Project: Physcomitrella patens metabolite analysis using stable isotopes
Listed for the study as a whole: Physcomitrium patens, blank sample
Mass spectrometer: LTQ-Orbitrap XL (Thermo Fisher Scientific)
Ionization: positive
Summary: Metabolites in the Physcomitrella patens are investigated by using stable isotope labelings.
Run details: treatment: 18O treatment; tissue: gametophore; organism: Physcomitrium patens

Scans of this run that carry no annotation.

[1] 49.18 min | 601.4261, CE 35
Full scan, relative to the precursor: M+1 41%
221.173 ... 2454
301.316 ... 449
375.411 ... 456
393.380 ... 768
491.408 ... 1716
509.366 ... 2074
520.200 ... 533
565.361 ... 565
583.321 ... 10000
584.368 ... 1024

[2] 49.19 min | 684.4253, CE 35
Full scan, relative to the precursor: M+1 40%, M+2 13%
542.795 ... 108
543.400 ... 1620
666.326 ... 10000

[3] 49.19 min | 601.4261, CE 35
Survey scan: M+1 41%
221.180 ... 1276
222.224 ... 750
393.316 ... 605
394.356 ... 793
491.295 ... 451
492.352 ... 1050
509.457 ... 991
510.424 ... 2588
566.342 ... 1272
584.324 ... 10000

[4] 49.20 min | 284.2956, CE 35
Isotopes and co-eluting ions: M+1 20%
88.030 ... 8047
97.099 ... 1219
102.133 ... 10000
116.096 ... 5044
130.156 ... 2078
144.152 ... 1705
158.200 ... 1910
172.193 ... 2446
186.170 ... 2463
200.214 ... 2571

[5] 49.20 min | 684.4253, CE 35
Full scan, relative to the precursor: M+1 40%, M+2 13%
543.545 ... 487
544.418 ... 1525
666.512 ... 1818
667.357 ... 10000

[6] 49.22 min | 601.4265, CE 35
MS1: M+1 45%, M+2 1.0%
221.130 ... 2781
393.310 ... 1186
491.341 ... 2197
509.387 ... 2783
520.373 ... 580
565.376 ... 870
581.397 ... 687
582.834 ... 2395
583.441 ... 10000
584.383 ... 1348

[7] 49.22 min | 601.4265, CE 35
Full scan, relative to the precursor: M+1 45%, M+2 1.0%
221.045 ... 2029
222.102 ... 844
393.380 ... 765
394.328 ... 1127
492.419 ... 1685
509.323 ... 1041
510.365 ... 3655
566.477 ... 1560
583.644 ... 2798
584.388 ... 10000

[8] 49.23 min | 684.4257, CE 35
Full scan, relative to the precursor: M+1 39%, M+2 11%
543.345 ... 1707
666.330 ... 10000

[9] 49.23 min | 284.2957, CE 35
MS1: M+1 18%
88.031 ... 7559
97.054 ... 1171
100.045 ... 1157
102.041 ... 10000
116.075 ... 4043
130.136 ... 2250
144.164 ... 1943
158.166 ... 1807
200.188 ... 3479
214.189 ... 3025

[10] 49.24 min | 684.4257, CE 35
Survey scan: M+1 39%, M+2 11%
543.636 ... 476
544.365 ... 1454
666.769 ... 1906
667.380 ... 10000

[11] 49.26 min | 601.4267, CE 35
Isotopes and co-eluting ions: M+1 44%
221.194 ... 2318
301.295 ... 594
393.385 ... 1016
491.441 ... 1925
508.665 ... 509
509.399 ... 2476
565.348 ... 836
581.389 ... 592
583.302 ... 10000
584.441 ... 1121

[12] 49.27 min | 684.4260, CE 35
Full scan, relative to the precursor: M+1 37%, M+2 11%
543.343 ... 1548
666.333 ... 10000

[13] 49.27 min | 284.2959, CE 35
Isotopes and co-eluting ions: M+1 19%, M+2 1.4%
88.084 ... 9048
97.085 ... 1172
102.107 ... 10000
107.141 ... 890
116.068 ... 4797
130.106 ... 2764
158.175 ... 1829
214.244 ... 3118
228.289 ... 2800
266.251 ... 895

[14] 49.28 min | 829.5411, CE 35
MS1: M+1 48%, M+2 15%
521.409 ... 2188
522.544 ... 2837
523.472 ... 2391
524.345 ... 2937
548.413 ... 2046
549.499 ... 3372
796.568 ... 7993
797.516 ... 10000
810.906 ... 1865
811.623 ... 1907

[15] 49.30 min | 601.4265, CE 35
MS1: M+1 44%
221.105 ... 1989
301.357 ... 481
393.336 ... 861
415.157 ... 669
491.329 ... 1860
509.379 ... 2097
565.333 ... 1015
581.354 ... 501
583.365 ... 10000
584.358 ... 1021

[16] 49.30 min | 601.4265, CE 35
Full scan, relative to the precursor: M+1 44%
221.132 ... 1669
222.204 ... 966
393.354 ... 632
394.330 ... 1175
492.386 ... 1277
509.427 ... 961
510.355 ... 2944
566.381 ... 1433
583.555 ... 2888
584.413 ... 10000

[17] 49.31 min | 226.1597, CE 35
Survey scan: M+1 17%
91.988 ... 457
131.167 ... 107
134.047 ... 4351
149.124 ... 836
170.091 ... 10000
211.053 ... 519

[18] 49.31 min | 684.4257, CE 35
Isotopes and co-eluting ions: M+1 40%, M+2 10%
543.376 ... 1715
666.375 ... 10000

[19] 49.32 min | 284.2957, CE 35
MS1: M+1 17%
88.025 ... 8086
95.092 ... 1167
97.032 ... 1239
100.059 ... 1023
102.076 ... 10000
116.139 ... 4397
130.079 ... 1685
186.226 ... 2688
214.245 ... 3022
266.292 ... 1295

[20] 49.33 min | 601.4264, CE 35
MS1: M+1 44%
221.133 ... 2744
393.370 ... 795
415.196 ... 1549
491.395 ... 1967
509.331 ... 2498
565.361 ... 1016
581.422 ... 647
582.753 ... 1586
583.391 ... 10000
584.380 ... 1062

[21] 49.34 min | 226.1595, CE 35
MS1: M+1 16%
92.109 ... 366
134.092 ... 4480
135.069 ... 104
143.139 ... 102
148.119 ... 413
149.069 ... 1176
170.080 ... 10000
171.216 ... 102
211.257 ... 629

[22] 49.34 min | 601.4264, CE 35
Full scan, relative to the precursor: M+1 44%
221.139 ... 1666
222.192 ... 938
393.337 ... 789
394.433 ... 933
492.305 ... 1554
509.310 ... 1014
510.409 ... 3206
566.518 ... 1313
583.562 ... 2451
584.436 ... 10000

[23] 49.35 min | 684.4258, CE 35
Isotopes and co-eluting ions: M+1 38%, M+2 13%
543.429 ... 1713
666.358 ... 10000

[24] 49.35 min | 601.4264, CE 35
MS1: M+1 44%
222.246 ... 987
223.166 ... 969
395.305 ... 1209
493.429 ... 1418
510.217 ... 1400
511.393 ... 3364
567.551 ... 1478
583.623 ... 1379
584.639 ... 1633
585.483 ... 10000

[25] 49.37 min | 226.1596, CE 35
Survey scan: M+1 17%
92.026 ... 521
93.035 ... 189
134.067 ... 4998
135.057 ... 560
149.063 ... 1108
150.035 ... 122
170.082 ... 10000
171.170 ... 1506
211.176 ... 416
212.035 ... 140

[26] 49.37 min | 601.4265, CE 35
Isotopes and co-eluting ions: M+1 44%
221.154 ... 2349
393.356 ... 1300
415.183 ... 3792
416.275 ... 892
491.472 ... 2024
508.739 ... 657
509.484 ... 3574
565.357 ... 1158
582.758 ... 1809
583.404 ... 10000

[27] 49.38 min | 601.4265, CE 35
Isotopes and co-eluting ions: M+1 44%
221.203 ... 1417
393.377 ... 717
394.457 ... 778
416.321 ... 886
492.502 ... 1300
509.457 ... 948
510.493 ... 2544
566.373 ... 1132
583.304 ... 1742
584.408 ... 10000

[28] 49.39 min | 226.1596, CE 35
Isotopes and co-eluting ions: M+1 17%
91.958 ... 473
93.085 ... 290
134.119 ... 2649
135.097 ... 3530
149.079 ... 823
150.154 ... 881
170.157 ... 3142
171.111 ... 10000
209.077 ... 148
212.191 ... 576

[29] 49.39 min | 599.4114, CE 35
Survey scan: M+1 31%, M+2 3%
221.112 ... 10000
365.321 ... 1715
391.261 ... 3872
419.499 ... 1698
427.327 ... 1604
507.445 ... 5850
538.620 ... 1622
539.355 ... 5635
563.393 ... 1697
581.402 ... 9878

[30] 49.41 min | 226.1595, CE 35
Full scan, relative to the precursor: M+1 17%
92.021 ... 495
92.997 ... 124
134.079 ... 4800
135.109 ... 406
148.146 ... 553
149.108 ... 1180
170.056 ... 10000
171.077 ... 1376
209.124 ... 123

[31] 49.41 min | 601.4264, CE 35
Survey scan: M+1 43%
221.192 ... 2360
301.239 ... 670
375.389 ... 684
393.322 ... 1248
415.231 ... 2957
416.212 ... 742
491.372 ... 1865
509.379 ... 2759
565.386 ... 1189
583.289 ... 10000

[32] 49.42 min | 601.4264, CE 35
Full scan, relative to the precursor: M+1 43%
221.150 ... 1366
222.209 ... 770
393.313 ... 561
394.385 ... 853
416.314 ... 676
492.435 ... 1404
509.340 ... 932
510.324 ... 2656
566.571 ... 834
584.257 ... 10000

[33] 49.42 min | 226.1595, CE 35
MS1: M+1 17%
92.081 ... 295
93.038 ... 338
134.011 ... 2433
135.093 ... 3335
149.197 ... 1041
150.108 ... 911
170.114 ... 3196
171.110 ... 10000
185.112 ... 218
212.218 ... 695

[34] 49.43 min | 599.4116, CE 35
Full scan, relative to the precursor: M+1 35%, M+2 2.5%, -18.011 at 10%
221.171 ... 9517
391.230 ... 4045
419.350 ... 1334
427.413 ... 2124
507.426 ... 7246
538.076 ... 1774
539.256 ... 7485
540.289 ... 1283
563.417 ... 1477
581.394 ... 10000

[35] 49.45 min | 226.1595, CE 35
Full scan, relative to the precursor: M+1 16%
92.055 ... 652
108.009 ... 151
134.068 ... 4934
135.154 ... 528
148.074 ... 539
149.075 ... 1105
170.071 ... 10000
171.147 ... 1320
211.179 ... 698
212.151 ... 165

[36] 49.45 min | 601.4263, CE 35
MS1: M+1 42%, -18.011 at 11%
221.125 ... 2830
301.336 ... 535
393.419 ... 1322
415.193 ... 4189
416.186 ... 1140
491.365 ... 2460
509.293 ... 4548
565.460 ... 1392
582.827 ... 2849
583.447 ... 10000

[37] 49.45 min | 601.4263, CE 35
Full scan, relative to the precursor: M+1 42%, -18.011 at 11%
221.107 ... 1769
222.140 ... 978
394.415 ... 917
416.209 ... 997
492.400 ... 1387
509.428 ... 1555
510.457 ... 2585
566.512 ... 1113
583.618 ... 2671
584.395 ... 10000

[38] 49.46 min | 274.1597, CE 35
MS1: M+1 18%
79.070 ... 251
103.048 ... 964
105.043 ... 7300
106.097 ... 331
170.109 ... 1661
182.055 ... 10000
183.122 ... 781
196.186 ... 1626
197.140 ... 2408
259.191 ... 439

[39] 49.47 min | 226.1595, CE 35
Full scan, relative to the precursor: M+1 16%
92.067 ... 409
93.100 ... 267
134.033 ... 2595
135.078 ... 3425
149.148 ... 1033
150.181 ... 804
170.096 ... 3044
171.095 ... 10000
209.187 ... 328
212.210 ... 724

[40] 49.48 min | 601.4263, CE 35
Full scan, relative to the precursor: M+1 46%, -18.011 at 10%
221.105 ... 2449
393.361 ... 888
415.213 ... 2173
491.342 ... 1788
509.396 ... 2108
565.425 ... 784
581.377 ... 654
582.645 ... 1508
583.357 ... 10000
584.396 ... 1166

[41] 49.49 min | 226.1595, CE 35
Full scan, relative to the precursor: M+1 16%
92.066 ... 395
134.059 ... 4597
148.077 ... 279
149.164 ... 1135
170.061 ... 10000
171.115 ... 100
211.112 ... 721

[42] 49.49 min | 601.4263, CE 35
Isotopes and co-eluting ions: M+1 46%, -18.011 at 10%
221.044 ... 1582
222.231 ... 630
394.389 ... 1036
416.227 ... 796
492.428 ... 1503
509.555 ... 1111
510.361 ... 2395
566.383 ... 1124
583.334 ... 1482
584.400 ... 10000

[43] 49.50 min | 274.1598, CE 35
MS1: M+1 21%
79.070 ... 286
103.008 ... 763
105.038 ... 7378
106.139 ... 228
170.198 ... 1442
182.116 ... 10000
183.122 ... 685
196.093 ... 1320
197.087 ... 2365
259.251 ... 449

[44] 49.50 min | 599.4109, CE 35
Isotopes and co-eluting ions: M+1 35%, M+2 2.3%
221.169 ... 10000
391.299 ... 4050
419.227 ... 1798
427.332 ... 1979
507.403 ... 6069
539.286 ... 6553
540.419 ... 1384
543.374 ... 1552
563.376 ... 2646
581.384 ... 9810

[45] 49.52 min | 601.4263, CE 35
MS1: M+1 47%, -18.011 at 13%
221.047 ... 2057
393.383 ... 768
415.182 ... 1924
491.339 ... 1797
509.246 ... 2231
510.544 ... 433
565.249 ... 854
581.353 ... 556
583.326 ... 10000
584.380 ... 846

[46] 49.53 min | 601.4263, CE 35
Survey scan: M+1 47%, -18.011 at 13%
221.206 ... 1761
222.196 ... 805
393.266 ... 730
394.320 ... 817
492.392 ... 1476
509.255 ... 928
510.421 ... 3601
566.336 ... 1694
583.653 ... 2155
584.390 ... 10000

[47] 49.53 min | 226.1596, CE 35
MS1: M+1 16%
92.012 ... 571
134.131 ... 4766
148.156 ... 441
149.120 ... 996
170.116 ... 10000
208.170 ... 134
211.112 ... 674

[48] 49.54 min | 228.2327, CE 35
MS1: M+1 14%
74.008 ... 1418
87.982 ... 10000
89.104 ... 3987
100.051 ... 768
102.084 ... 9004
103.117 ... 5493
116.121 ... 2864
117.156 ... 2529
130.072 ... 1270
145.184 ... 1180

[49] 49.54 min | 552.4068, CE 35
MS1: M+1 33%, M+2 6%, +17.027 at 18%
184.130 ... 3252
430.360 ... 165
460.391 ... 110
495.296 ... 159
496.276 ... 149
507.112 ... 126
534.407 ... 10000
535.314 ... 223

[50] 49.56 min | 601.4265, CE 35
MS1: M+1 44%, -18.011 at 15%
221.102 ... 2358
393.355 ... 977
415.197 ... 2781
491.377 ... 1980
509.379 ... 2460
565.347 ... 803
581.395 ... 630
582.715 ... 1718
583.397 ... 10000
584.424 ... 1411

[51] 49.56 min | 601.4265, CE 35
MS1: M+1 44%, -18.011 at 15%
221.167 ... 1149
222.156 ... 795
394.311 ... 803
416.277 ... 798
492.409 ... 1494
509.297 ... 928
510.425 ... 2368
566.378 ... 972
583.505 ... 1921
584.397 ... 10000

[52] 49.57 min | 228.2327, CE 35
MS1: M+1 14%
71.051 ... 763
73.963 ... 1145
88.017 ... 10000
89.092 ... 3657
100.065 ... 714
102.066 ... 8213
103.066 ... 4319
116.115 ... 3523
131.174 ... 1267
145.182 ... 1087

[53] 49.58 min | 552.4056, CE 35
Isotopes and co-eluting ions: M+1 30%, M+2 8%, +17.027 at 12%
184.080 ... 3384
430.449 ... 110
495.414 ... 106
533.844 ... 1229
534.453 ... 10000
535.379 ... 214

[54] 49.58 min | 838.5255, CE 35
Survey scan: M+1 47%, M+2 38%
526.199 ... 576
534.398 ... 996
544.269 ... 675
552.310 ... 387
655.576 ... 886
696.426 ... 1327
697.504 ... 390
779.385 ... 2001
819.677 ... 1506
820.369 ... 10000

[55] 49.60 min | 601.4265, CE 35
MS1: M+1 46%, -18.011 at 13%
221.138 ... 2290
393.343 ... 868
415.214 ... 2429
491.401 ... 1544
507.360 ... 463
509.239 ... 2603
565.425 ... 886
581.406 ... 800
583.310 ... 10000
584.345 ... 978

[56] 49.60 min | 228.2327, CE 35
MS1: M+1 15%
69.086 ... 480
70.972 ... 842
74.085 ... 1450
85.103 ... 582
87.993 ... 10000
89.018 ... 3926
102.053 ... 8271
116.106 ... 3508
130.122 ... 1334
131.138 ... 1636

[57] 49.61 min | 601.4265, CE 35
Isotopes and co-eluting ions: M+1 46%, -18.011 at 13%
221.148 ... 2000
393.281 ... 781
394.404 ... 952
416.181 ... 1003
492.314 ... 1693
509.303 ... 919
510.378 ... 2925
566.464 ... 1316
583.739 ... 2866
584.442 ... 10000

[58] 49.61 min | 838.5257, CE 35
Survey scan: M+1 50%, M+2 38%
526.337 ... 707
534.362 ... 742
544.380 ... 694
655.525 ... 611
696.407 ... 1108
697.647 ... 560
778.951 ... 836
779.617 ... 1299
819.705 ... 1895
820.526 ... 10000

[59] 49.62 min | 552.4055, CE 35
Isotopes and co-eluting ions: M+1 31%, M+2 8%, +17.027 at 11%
184.069 ... 3235
495.418 ... 103
534.413 ... 10000
535.386 ... 152

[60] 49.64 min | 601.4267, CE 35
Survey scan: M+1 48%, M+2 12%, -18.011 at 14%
221.147 ... 2893
393.374 ... 1161
415.141 ... 2676
491.375 ... 2019
509.361 ... 3022
565.343 ... 964
581.363 ... 726
582.779 ... 2196
583.440 ... 10000
584.417 ... 1257

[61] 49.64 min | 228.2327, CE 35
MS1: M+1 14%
71.029 ... 989
71.979 ... 759
74.045 ... 1118
88.011 ... 10000
89.105 ... 3726
102.039 ... 8193
116.114 ... 3625
130.100 ... 1225
145.192 ... 1337
187.224 ... 800

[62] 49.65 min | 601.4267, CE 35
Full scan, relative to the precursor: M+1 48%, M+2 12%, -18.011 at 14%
221.192 ... 2362
393.442 ... 1099
416.226 ... 1141
491.475 ... 1057
492.364 ... 1672
509.408 ... 1906
510.362 ... 4241
566.401 ... 2134
583.888 ... 5508
584.509 ... 10000

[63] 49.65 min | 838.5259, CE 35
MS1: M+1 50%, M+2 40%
337.387 ... 569
526.396 ... 462
534.413 ... 581
544.396 ... 700
637.383 ... 337
696.611 ... 949
697.520 ... 546
779.149 ... 824
819.792 ... 1271
820.411 ... 10000

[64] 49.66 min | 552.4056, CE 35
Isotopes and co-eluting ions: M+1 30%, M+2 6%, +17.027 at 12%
184.092 ... 2839
442.443 ... 104
534.386 ... 10000
535.323 ... 155

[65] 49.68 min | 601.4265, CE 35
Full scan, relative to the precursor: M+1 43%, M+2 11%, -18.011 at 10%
221.166 ... 2250
301.361 ... 638
393.344 ... 897
415.223 ... 1866
491.382 ... 2427
509.385 ... 2510
565.327 ... 1104
582.794 ... 2006
583.402 ... 10000
584.350 ... 1423

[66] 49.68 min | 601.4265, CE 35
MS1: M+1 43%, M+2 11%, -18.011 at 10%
221.109 ... 1775
222.172 ... 887
393.350 ... 633
394.323 ... 1037
416.211 ... 737
509.295 ... 1256
510.440 ... 2742
566.469 ... 1135
583.510 ... 3201
584.436 ... 10000

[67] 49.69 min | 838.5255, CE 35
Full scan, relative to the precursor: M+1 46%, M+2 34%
526.430 ... 453
534.274 ... 714
544.417 ... 325
655.331 ... 274
680.766 ... 214
696.554 ... 299
697.451 ... 391
745.417 ... 210
779.294 ... 660
820.361 ... 10000

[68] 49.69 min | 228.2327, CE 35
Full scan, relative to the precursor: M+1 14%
74.008 ... 964
83.100 ... 605
87.979 ... 10000
89.077 ... 2944
100.034 ... 859
102.045 ... 7510
117.090 ... 2175
130.124 ... 1440
144.122 ... 756
187.172 ... 1108

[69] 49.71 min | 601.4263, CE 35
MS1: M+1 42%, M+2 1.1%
221.218 ... 2379
301.184 ... 611
393.407 ... 809
415.223 ... 2084
491.341 ... 1888
509.390 ... 2371
565.379 ... 978
582.630 ... 1489
583.338 ... 10000
584.318 ... 1324

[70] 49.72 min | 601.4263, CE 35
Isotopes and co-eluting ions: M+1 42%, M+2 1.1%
221.147 ... 2419
393.320 ... 1527
415.214 ... 1407
416.263 ... 1964
492.378 ... 1512
509.341 ... 2333
510.453 ... 2539
566.406 ... 1135
583.425 ... 9150
584.388 ... 10000

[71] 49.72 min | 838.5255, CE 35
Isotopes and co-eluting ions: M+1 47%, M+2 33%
526.404 ... 557
534.312 ... 635
543.932 ... 307
552.380 ... 377
655.583 ... 462
696.484 ... 360
697.462 ... 389
779.505 ... 803
819.727 ... 1146
820.418 ... 10000

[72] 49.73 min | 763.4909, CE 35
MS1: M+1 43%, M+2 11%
277.292 ... 128
589.416 ... 2201
621.357 ... 10000
622.440 ... 369
730.503 ... 649
731.228 ... 5327

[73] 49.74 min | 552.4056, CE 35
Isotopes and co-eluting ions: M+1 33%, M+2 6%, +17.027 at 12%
184.129 ... 3201
258.252 ... 121
496.421 ... 101
534.419 ... 10000
535.378 ... 195

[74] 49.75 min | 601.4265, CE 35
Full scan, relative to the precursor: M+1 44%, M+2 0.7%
221.203 ... 1699
375.259 ... 390
393.307 ... 892
415.200 ... 1257
491.331 ... 1874
508.530 ... 377
509.323 ... 1846
565.301 ... 872
583.319 ... 10000
584.364 ... 1161

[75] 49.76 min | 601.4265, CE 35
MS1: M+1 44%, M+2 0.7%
221.147 ... 1687
222.237 ... 856
393.381 ... 665
394.300 ... 1002
492.464 ... 1186
509.355 ... 1411
510.363 ... 2365
566.402 ... 1508
583.413 ... 2007
584.391 ... 10000

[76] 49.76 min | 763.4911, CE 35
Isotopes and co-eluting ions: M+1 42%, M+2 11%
277.303 ... 102
589.358 ... 2169
621.356 ... 10000
622.449 ... 379
713.444 ... 120
730.522 ... 803
731.226 ... 4854

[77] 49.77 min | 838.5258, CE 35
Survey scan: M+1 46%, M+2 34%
526.344 ... 288
534.474 ... 615
544.427 ... 613
637.315 ... 408
655.746 ... 321
696.451 ... 353
697.444 ... 439
779.486 ... 338
819.694 ... 1050
820.370 ... 10000

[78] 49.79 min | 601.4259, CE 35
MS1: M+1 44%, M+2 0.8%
221.124 ... 1973
301.312 ... 515
375.412 ... 388
393.324 ... 656
415.204 ... 1078
491.410 ... 1750
509.351 ... 1927
565.376 ... 636
583.327 ... 10000
584.469 ... 884

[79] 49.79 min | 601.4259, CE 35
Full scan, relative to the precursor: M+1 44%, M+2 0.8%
221.135 ... 1052
222.207 ... 742
393.446 ... 982
394.413 ... 900
492.436 ... 2068
509.517 ... 1605
510.366 ... 2581
566.435 ... 1326
583.567 ... 2568
584.396 ... 10000

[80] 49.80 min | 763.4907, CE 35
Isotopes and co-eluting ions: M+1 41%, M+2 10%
277.174 ... 102
589.367 ... 2214
621.325 ... 10000
622.458 ... 333
731.120 ... 6211

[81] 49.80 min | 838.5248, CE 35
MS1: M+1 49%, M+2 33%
526.377 ... 436
534.410 ... 1241
544.571 ... 781
655.533 ... 375
695.345 ... 430
696.422 ... 434
697.474 ... 356
778.795 ... 419
779.433 ... 594
820.313 ... 10000

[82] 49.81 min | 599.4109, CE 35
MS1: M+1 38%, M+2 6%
221.148 ... 10000
391.314 ... 4639
419.396 ... 1951
427.368 ... 2256
441.269 ... 1327
507.289 ... 3799
538.492 ... 1561
539.339 ... 6323
563.362 ... 1561
581.410 ... 8604

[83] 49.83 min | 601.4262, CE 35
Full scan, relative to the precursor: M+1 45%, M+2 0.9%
221.118 ... 2471
301.175 ... 533
393.175 ... 1006
415.264 ... 696
491.350 ... 2010
509.408 ... 2673
565.508 ... 636
582.737 ... 1170
583.348 ... 10000
584.366 ... 1209

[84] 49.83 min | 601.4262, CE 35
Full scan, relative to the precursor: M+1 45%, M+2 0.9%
221.133 ... 2311
222.146 ... 1024
393.404 ... 919
394.404 ... 1318
492.429 ... 1578
509.284 ... 1287
510.452 ... 2196
566.440 ... 1175
583.516 ... 4370
584.430 ... 10000

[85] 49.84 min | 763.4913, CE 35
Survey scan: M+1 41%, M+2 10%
277.213 ... 110
589.302 ... 2177
621.371 ... 10000
622.473 ... 296
713.411 ... 131
730.518 ... 919
731.348 ... 5215

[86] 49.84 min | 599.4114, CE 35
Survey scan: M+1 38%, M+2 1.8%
221.217 ... 9004
365.123 ... 1638
373.156 ... 1552
391.342 ... 4758
419.366 ... 3516
427.269 ... 1486
507.434 ... 6294
538.549 ... 2316
539.281 ... 10000
581.354 ... 9502

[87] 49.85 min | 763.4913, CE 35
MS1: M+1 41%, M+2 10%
589.414 ... 1819
590.519 ... 692
621.414 ... 10000
622.410 ... 2737
731.193 ... 6289
732.361 ... 1790

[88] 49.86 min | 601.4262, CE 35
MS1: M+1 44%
221.100 ... 1890
301.235 ... 478
393.368 ... 722
415.186 ... 489
491.352 ... 1609
508.734 ... 522
509.417 ... 2019
565.315 ... 882
583.336 ... 10000
584.396 ... 924

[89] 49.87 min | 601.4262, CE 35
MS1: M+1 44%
221.096 ... 1755
222.118 ... 770
393.355 ... 893
394.311 ... 931
492.406 ... 1453
509.308 ... 1119
510.332 ... 2615
566.381 ... 1185
583.507 ... 2333
584.370 ... 10000

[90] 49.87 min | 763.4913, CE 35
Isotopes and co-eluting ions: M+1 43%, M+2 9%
589.359 ... 2197
621.373 ... 10000
622.388 ... 274
731.130 ... 5874

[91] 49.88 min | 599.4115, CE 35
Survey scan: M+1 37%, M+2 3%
221.118 ... 8223
391.242 ... 4106
419.402 ... 2588
427.201 ... 1581
507.252 ... 5669
538.592 ... 2158
539.273 ... 8364
543.268 ... 1250
563.349 ... 1946
581.406 ... 10000

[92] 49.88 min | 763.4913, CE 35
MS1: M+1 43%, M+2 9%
589.417 ... 2083
590.479 ... 375
621.432 ... 10000
622.400 ... 1787
713.562 ... 103
731.177 ... 6567
732.236 ... 1044

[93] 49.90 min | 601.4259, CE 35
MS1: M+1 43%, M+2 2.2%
221.173 ... 1937
301.217 ... 504
391.385 ... 385
393.207 ... 945
491.382 ... 1895
509.306 ... 2041
510.440 ... 409
565.294 ... 761
583.353 ... 10000
584.358 ... 1137

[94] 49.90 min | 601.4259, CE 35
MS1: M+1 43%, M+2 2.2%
221.120 ... 1884
222.222 ... 1140
393.195 ... 690
394.410 ... 1376
492.488 ... 1779
509.358 ... 995
510.460 ... 3582
566.623 ... 1254
583.879 ... 3386
584.557 ... 10000

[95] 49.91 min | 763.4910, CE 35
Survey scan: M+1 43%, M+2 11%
589.455 ... 2382
621.325 ... 10000
622.473 ... 266
713.472 ... 126
730.605 ... 974
731.257 ... 5283

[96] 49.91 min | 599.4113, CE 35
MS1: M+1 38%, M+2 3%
221.158 ... 10000
299.333 ... 1510
391.397 ... 5020
419.199 ... 1797
507.280 ... 5928
538.658 ... 1882
539.359 ... 6074
540.384 ... 1578
563.330 ... 1503
581.325 ... 9155

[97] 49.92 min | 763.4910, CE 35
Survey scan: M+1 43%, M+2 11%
589.441 ... 1854
590.513 ... 481
621.424 ... 10000
622.389 ... 1755
731.249 ... 6587
732.266 ... 980

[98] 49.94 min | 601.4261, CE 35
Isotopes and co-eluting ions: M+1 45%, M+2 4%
221.144 ... 1973
301.237 ... 387
377.139 ... 397
393.332 ... 836
491.380 ... 1849
509.357 ... 2299
565.390 ... 751
581.455 ... 461
583.347 ... 10000
584.462 ... 980

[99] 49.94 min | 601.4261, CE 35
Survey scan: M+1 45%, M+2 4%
221.086 ... 1976
222.142 ... 767
393.323 ... 947
394.365 ... 1065
492.498 ... 1730
509.339 ... 1437
510.437 ... 2844
566.406 ... 1332
583.377 ... 3259
584.409 ... 10000

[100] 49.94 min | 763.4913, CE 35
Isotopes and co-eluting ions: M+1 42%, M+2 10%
277.239 ... 150
589.356 ... 2285
621.365 ... 10000
622.357 ... 360
730.550 ... 735
731.255 ... 5503
